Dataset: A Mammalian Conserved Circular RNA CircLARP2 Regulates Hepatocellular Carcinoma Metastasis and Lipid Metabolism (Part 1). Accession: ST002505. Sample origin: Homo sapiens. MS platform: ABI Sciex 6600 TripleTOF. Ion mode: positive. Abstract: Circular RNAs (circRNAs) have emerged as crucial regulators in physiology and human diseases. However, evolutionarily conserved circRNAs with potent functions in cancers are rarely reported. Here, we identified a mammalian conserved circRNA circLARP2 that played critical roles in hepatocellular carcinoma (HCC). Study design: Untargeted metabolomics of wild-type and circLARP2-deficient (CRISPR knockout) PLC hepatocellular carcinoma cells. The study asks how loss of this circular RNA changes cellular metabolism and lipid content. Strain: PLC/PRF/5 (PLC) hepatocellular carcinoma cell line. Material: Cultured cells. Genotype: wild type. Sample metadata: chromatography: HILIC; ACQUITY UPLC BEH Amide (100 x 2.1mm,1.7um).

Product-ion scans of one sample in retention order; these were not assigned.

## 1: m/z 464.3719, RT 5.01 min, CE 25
{"mz": [80.9485, 90.9770, 101.9685, 171.1383, 178.9566, 184.0724, 220.9332, 250.9391, 266.7610, 282.9029, 318.7936, 336.8035, 350.8898, 363.7879, 364.7928, 381.7973, 404.8147], "I": [23, 100, 16, 19, 16, 18, 36, 15, 14, 34, 14, 20, 23, 92, 15, 89, 22]}

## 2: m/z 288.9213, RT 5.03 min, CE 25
{"mz": [90.9769, 220.9340], "I": [100, 60]}

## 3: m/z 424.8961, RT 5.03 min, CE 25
{"mz": [90.9769, 95.0856, 220.9340, 226.9512, 288.9212, 356.8472, 357.1447], "I": [54, 4, 100, 3, 72, 5, 3]}

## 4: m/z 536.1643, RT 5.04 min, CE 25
{"mz": [80.9481, 86.0972, 90.9769, 91.0579, 104.1070, 149.0452, 167.0551, 181.0251, 184.0735, 218.0230, 220.9341, 223.0639, 239.0954, 240.0997, 262.9238, 281.0504, 299.0609, 322.0863, 330.8446, 331.8439, 344.9768, 359.0289, 415.0340, 417.8438, 467.8176, 479.7780, 489.8093, 503.1081], "I": [5, 8, 27, 7, 27, 12, 25, 7, 6, 4, 6, 5, 7, 8, 14, 10, 100, 4, 35, 4, 11, 12, 26, 4, 8, 5, 5, 11]}

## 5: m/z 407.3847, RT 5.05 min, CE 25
{"mz": [90.9772, 149.0232, 220.9332, 351.3231, 361.3250, 407.3848], "I": [2, 3, 1, 1, 1, 100]}

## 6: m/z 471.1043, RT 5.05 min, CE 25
{"mz": [80.9482, 82.9454, 85.8680, 90.9769, 96.9225, 116.0529, 128.1431, 128.8617, 137.1812, 164.9207, 172.1149, 194.9346, 220.9340, 248.9699, 262.9217, 282.9038, 286.0348, 288.9211, 294.8790, 334.9167, 356.0665, 362.8675, 367.4214, 381.8021, 471.1046], "I": [4, 1, 1, 10, 1, 12, 3, 1, 1, 1, 24, 2, 11, 1, 2, 4, 8, 7, 2, 3, 1, 2, 1, 1, 100]}

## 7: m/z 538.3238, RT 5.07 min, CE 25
{"mz": [90.9770, 104.1071, 116.0530, 124.9371, 167.9793, 172.1149, 184.0725, 196.1115, 220.9350, 286.0355, 288.9211, 299.0609, 301.0576, 330.8448, 477.2705, 495.2808, 538.3239], "I": [2, 12, 1, 3, 32, 4, 1, 5, 2, 1, 2, 2, 3, 4, 3, 9, 100]}

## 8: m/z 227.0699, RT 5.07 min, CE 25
{"mz": [84.9600, 90.9769, 102.9705, 125.9861, 143.9965, 158.9637, 163.0275, 167.0126, 186.0429], "I": [24, 100, 4, 12, 19, 17, 6, 4, 3]}

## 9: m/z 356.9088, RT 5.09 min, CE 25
{"mz": [90.9769, 158.9636, 220.9340, 288.9211], "I": [57, 4, 100, 43]}

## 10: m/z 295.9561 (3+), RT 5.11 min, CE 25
{"mz": [80.9481, 90.9769, 228.0366, 278.2183, 279.2311, 295.9560], "I": [5, 100, 4, 7, 4, 3]}

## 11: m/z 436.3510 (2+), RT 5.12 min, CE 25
{"mz": [80.9482, 82.9450, 90.9771, 149.0229, 150.0262, 167.0335, 220.9340, 227.1148, 232.9052, 288.9212, 300.8927, 436.3507, 613.3835], "I": [3, 4, 39, 35, 4, 17, 100, 3, 4, 82, 5, 8, 3]}

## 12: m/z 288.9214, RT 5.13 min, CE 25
{"mz": [90.9769, 220.9340], "I": [100, 60]}

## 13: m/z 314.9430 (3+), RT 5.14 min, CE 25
{"mz": [80.9483, 90.9770, 98.9194, 121.1007, 139.1115, 157.1226, 164.9203, 178.9563, 184.8884, 185.1163, 203.1274, 206.9108, 224.9217, 232.8907, 242.9322, 246.8606, 246.9457, 250.9004, 259.1893, 264.8707, 268.9110, 273.9162, 280.2343, 286.9218, 291.9271, 292.9464, 298.2125, 298.2432], "I": [9, 19, 5, 8, 17, 8, 10, 5, 7, 12, 88, 8, 12, 16, 5, 10, 12, 86, 51, 9, 100, 16, 19, 6, 13, 5, 6, 20]}

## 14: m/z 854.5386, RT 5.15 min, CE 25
{"mz": [86.0968, 184.0729, 213.8656, 222.0883], "I": [3, 100, 6, 6]}

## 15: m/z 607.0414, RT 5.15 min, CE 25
{"mz": [80.9483, 82.9456, 90.9767, 91.0546, 196.1116, 211.9586, 215.8207, 217.9272, 220.9334, 229.9699, 240.0839, 252.9864, 262.9226, 276.0447, 288.9212, 308.9825, 335.9930, 350.8924, 354.0025, 366.9560, 377.0212, 383.1423, 439.2024, 458.0119, 495.2651, 539.3257, 551.3271, 607.0416], "I": [5, 4, 13, 56, 56, 96, 4, 6, 6, 10, 8, 8, 5, 9, 15, 9, 59, 5, 4, 4, 9, 4, 30, 8, 100, 7, 47, 65]}

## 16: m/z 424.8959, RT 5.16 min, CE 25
{"mz": [80.9482, 90.9769, 95.0856, 142.1221, 158.9635, 160.1324, 220.9339, 239.1496, 288.9212, 356.8482], "I": [3, 59, 4, 4, 3, 7, 100, 3, 78, 5]}

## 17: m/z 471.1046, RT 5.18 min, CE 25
{"mz": [80.9482, 90.9770, 116.0529, 128.1432, 172.1151, 220.9343, 262.9224, 282.9069, 286.0350, 288.9217, 294.8791, 334.9138, 362.8695, 402.8063, 471.1044], "I": [2, 5, 13, 3, 25, 5, 2, 1, 7, 4, 1, 2, 1, 1, 100]}

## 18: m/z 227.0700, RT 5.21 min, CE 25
{"mz": [84.9600, 90.9769, 125.9861, 143.9966, 158.9637, 163.0275], "I": [18, 100, 8, 14, 16, 4]}

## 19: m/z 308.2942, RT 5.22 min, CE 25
{"mz": [90.9769, 158.9632, 170.0991, 176.9657, 202.0706, 204.0871, 205.0902, 218.8943, 219.0005, 240.9021, 240.9650, 252.0462, 258.8929, 262.8832, 270.0044, 275.0626, 284.0200, 285.0272, 286.0264, 290.2122, 291.1949, 308.2939], "I": [15, 1, 1, 1, 2, 11, 1, 1, 1, 1, 1, 1, 1, 1, 1, 1, 2, 16, 2, 1, 1, 100]}

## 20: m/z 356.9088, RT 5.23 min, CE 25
{"mz": [90.9769, 158.9639, 220.9339, 288.9211], "I": [62, 4, 100, 41]}

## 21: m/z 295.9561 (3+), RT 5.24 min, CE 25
{"mz": [80.9483, 90.9769, 228.0356, 278.2173, 279.2312], "I": [7, 100, 4, 6, 4]}

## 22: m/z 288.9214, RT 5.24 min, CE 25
{"mz": [90.9769, 220.9339], "I": [100, 56]}

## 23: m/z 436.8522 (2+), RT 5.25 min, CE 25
{"mz": [80.9480, 82.9452, 90.9769, 97.1014, 112.2443, 149.0231, 150.0268, 167.0335, 220.9340, 288.9211, 300.8940], "I": [5, 3, 45, 5, 3, 24, 3, 7, 100, 82, 5]}

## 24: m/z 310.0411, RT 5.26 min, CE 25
{"mz": [90.9769, 170.0989, 178.9640, 202.0708, 204.0870, 206.0823, 254.0454, 265.2515, 269.0156, 275.1996, 286.0172, 287.0248, 293.2097, 310.0406], "I": [31, 8, 5, 7, 55, 11, 3, 12, 3, 3, 14, 100, 4, 34]}

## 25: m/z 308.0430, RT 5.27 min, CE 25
{"mz": [90.9770, 170.0998, 176.9664, 202.0713, 204.0872, 284.0195, 285.0271, 308.0428], "I": [19, 7, 4, 9, 56, 12, 100, 35]}

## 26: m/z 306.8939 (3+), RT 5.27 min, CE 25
{"mz": [90.9769, 158.9636, 213.8678, 216.8991, 238.9067, 260.8882, 284.0192, 289.1786], "I": [100, 7, 3, 8, 20, 8, 19, 6]}

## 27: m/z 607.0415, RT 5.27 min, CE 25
{"mz": [80.9481, 90.9769, 91.0546, 196.1116, 211.9588, 217.9276, 220.9341, 229.9687, 240.0834, 252.9850, 262.9219, 276.0439, 282.9041, 288.9213, 308.9824, 335.9929, 354.0042, 377.0172, 383.1431, 439.2032, 458.0131, 470.8210, 480.8457, 495.2649, 495.3486, 539.3281, 551.3269, 607.0399], "I": [7, 14, 41, 46, 62, 6, 4, 7, 5, 7, 5, 6, 4, 10, 4, 35, 5, 7, 3, 31, 8, 6, 4, 100, 6, 3, 50, 44]}

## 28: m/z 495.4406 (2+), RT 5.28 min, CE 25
{"mz": [81.0700, 83.0857, 85.1015, 90.9769, 95.0858, 109.1013, 123.1167, 183.1740, 218.0366, 239.2369, 318.7906, 319.7997, 323.3493, 336.8016, 337.8119, 341.3602, 359.8166, 369.7988, 377.8395, 383.1389, 395.8524, 436.8886, 439.2014, 440.2025, 450.3530, 477.3501, 478.4811, 495.4391], "I": [5, 8, 9, 11, 12, 11, 6, 10, 4, 5, 25, 8, 18, 35, 5, 11, 7, 4, 9, 15, 8, 13, 37, 4, 5, 14, 5, 100]}

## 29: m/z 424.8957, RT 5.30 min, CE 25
{"mz": [90.9769, 95.0855, 220.9340, 226.9512, 239.1490, 288.9210, 356.8462], "I": [65, 4, 100, 5, 4, 81, 5]}

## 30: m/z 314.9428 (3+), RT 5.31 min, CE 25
{"mz": [80.9482, 81.0706, 90.9772, 96.9222, 121.1012, 139.1114, 157.1217, 164.9194, 178.9581, 184.8880, 185.1174, 203.1272, 206.9107, 224.9215, 232.8911, 246.8606, 246.9453, 250.9003, 259.1904, 264.8710, 268.9106, 273.9171, 280.2340, 286.9206, 291.9274, 292.9484, 298.2447, 310.9570], "I": [10, 6, 19, 5, 7, 22, 5, 7, 8, 7, 11, 100, 8, 9, 11, 10, 11, 88, 45, 11, 100, 15, 20, 8, 14, 6, 20, 7]}

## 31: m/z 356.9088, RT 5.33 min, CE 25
{"mz": [90.9769, 158.9636, 220.9341, 288.9212], "I": [58, 4, 100, 42]}

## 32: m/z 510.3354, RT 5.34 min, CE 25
{"mz": [80.9480, 88.8920, 90.9770, 91.0847, 107.9672, 158.9631, 168.8209, 216.7841, 220.9342, 226.9508, 272.1054, 288.9221, 294.8774, 306.8942, 316.8655, 350.8552, 362.8660, 422.8056, 510.3358], "I": [2, 1, 8, 1, 1, 3, 1, 1, 5, 3, 1, 5, 3, 4, 1, 2, 1, 1, 100]}

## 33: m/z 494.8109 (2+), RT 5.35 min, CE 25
{"mz": [80.9483, 81.0703, 85.1013, 90.9770, 95.0856, 109.1013, 183.1741, 184.0734, 220.9339, 278.8958, 288.9211, 322.3462, 323.3488, 336.8018, 340.3577, 363.7895, 381.7983, 383.1406, 397.7968, 406.4030, 408.7852, 426.7972, 439.2030, 471.7964, 476.3482, 477.3504, 477.4754, 489.8052], "I": [13, 14, 14, 31, 27, 20, 20, 15, 36, 21, 50, 100, 13, 16, 73, 27, 46, 20, 12, 28, 17, 27, 65, 29, 56, 14, 37, 54]}

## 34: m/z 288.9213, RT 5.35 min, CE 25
{"mz": [90.9769, 220.9340], "I": [100, 58]}

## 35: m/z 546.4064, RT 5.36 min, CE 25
{"mz": [80.9480, 82.9450, 90.9770, 194.9343, 216.1449, 220.9330, 262.9222, 280.8925, 288.9227, 342.8668, 350.8923, 393.1978, 410.8496, 481.8167], "I": [10, 11, 42, 16, 12, 16, 100, 9, 9, 9, 12, 7, 27, 13]}

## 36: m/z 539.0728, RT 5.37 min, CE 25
{"mz": [80.9484, 90.9770, 91.0545, 116.0529, 172.1151, 196.1117, 211.9580, 220.9339, 262.9227, 286.0347, 288.9213, 298.9896, 309.0512, 335.9944, 390.0419, 463.1303, 539.0727], "I": [5, 8, 21, 16, 85, 78, 5, 9, 3, 31, 5, 3, 4, 4, 11, 4, 100]}

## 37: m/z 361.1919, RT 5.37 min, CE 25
{"mz": [249.0670, 305.1293, 361.1917], "I": [30, 80, 100]}

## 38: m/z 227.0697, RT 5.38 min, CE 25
{"mz": [84.9601, 90.9769, 102.9705, 125.9861, 143.9966, 158.9638, 163.0273, 167.0126], "I": [21, 100, 3, 10, 16, 16, 5, 3]}

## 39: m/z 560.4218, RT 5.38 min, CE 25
{"mz": [88.1124, 90.9766, 220.9339, 288.9216, 424.8364], "I": [100, 7, 7, 16, 6]}

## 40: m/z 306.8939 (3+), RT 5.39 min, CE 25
{"mz": [90.9769, 158.9638, 216.8990, 238.9065, 260.8878, 284.0189, 289.1787], "I": [100, 9, 7, 20, 7, 26, 6]}

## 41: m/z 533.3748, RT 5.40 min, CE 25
{"mz": [75.0490, 80.9481, 90.9768, 213.9807, 220.9331, 282.9068, 311.1893, 328.8506, 350.8910, 361.1902, 405.9728, 417.2549, 474.3134], "I": [23, 48, 100, 83, 46, 28, 24, 27, 50, 27, 21, 60, 21]}

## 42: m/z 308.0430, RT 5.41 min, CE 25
{"mz": [90.9769, 170.0996, 176.9660, 202.0715, 204.0871, 252.0469, 284.0190, 285.0271, 308.0427], "I": [23, 8, 3, 9, 61, 3, 14, 100, 30]}

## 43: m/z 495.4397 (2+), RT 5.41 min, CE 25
{"mz": [80.9488, 81.0704, 83.0859, 85.1015, 90.9772, 95.0856, 109.1013, 123.1171, 183.1753, 211.2061, 239.2368, 318.7906, 319.8008, 323.3508, 336.8015, 337.8085, 359.8218, 369.8006, 377.8411, 383.1395, 395.8555, 436.8874, 439.2022, 454.9080, 477.3528, 478.4815, 495.4420, 536.3281], "I": [4, 7, 6, 8, 10, 15, 13, 5, 9, 5, 5, 24, 8, 6, 36, 4, 7, 5, 6, 15, 9, 13, 36, 4, 6, 5, 100, 8]}

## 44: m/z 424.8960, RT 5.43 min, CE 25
{"mz": [90.9769, 95.0855, 213.8750, 220.9341, 288.9213, 288.9580], "I": [56, 3, 4, 100, 80, 4]}

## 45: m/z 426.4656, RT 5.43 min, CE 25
{"mz": [80.9482, 90.9769, 155.9241, 214.9189, 220.9340, 232.9275, 261.1086, 288.9216, 385.1759, 426.4656], "I": [1, 7, 1, 1, 3, 1, 1, 2, 1, 100]}

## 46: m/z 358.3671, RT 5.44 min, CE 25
{"mz": [80.9482, 90.9769, 116.0528, 152.9469, 161.0181, 164.9204, 170.9576, 182.8008, 204.9539, 214.0644, 214.0865, 220.9343, 221.9378, 290.9738, 298.8764, 301.8106, 316.8894, 330.8962, 339.9056, 340.3591, 358.3673], "I": [1, 6, 1, 1, 1, 1, 1, 1, 1, 1, 1, 3, 1, 1, 4, 1, 1, 1, 1, 1, 100]}

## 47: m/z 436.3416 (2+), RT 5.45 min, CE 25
{"mz": [78.2419, 80.9481, 87.6146, 90.9769, 98.6441, 107.9672, 112.2632, 149.0230, 163.5835, 167.0338, 195.1219, 213.8510, 220.9340, 282.9060, 288.9211, 300.9315, 325.8744, 350.8925, 362.7226, 430.1425, 781.1342], "I": [3, 8, 4, 55, 4, 9, 4, 30, 4, 14, 4, 14, 95, 12, 100, 4, 5, 10, 4, 4, 4]}

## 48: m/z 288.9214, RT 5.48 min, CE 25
{"mz": [90.9769, 220.9340], "I": [100, 60]}

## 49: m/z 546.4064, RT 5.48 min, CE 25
{"mz": [80.9487, 90.9771, 194.9347, 214.2363, 214.2584, 214.9500, 262.9221, 301.8470, 324.8946, 330.9153, 342.8662, 410.8506, 481.8167], "I": [16, 57, 21, 20, 19, 9, 100, 16, 12, 11, 12, 17, 16]}

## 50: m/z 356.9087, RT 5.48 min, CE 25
{"mz": [90.9770, 158.9640, 220.9341, 288.9215], "I": [61, 5, 100, 45]}

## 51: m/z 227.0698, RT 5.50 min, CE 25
{"mz": [84.9600, 90.9769, 102.9705, 125.9862, 143.9965, 158.9638, 163.0272], "I": [18, 100, 3, 9, 16, 17, 4]}
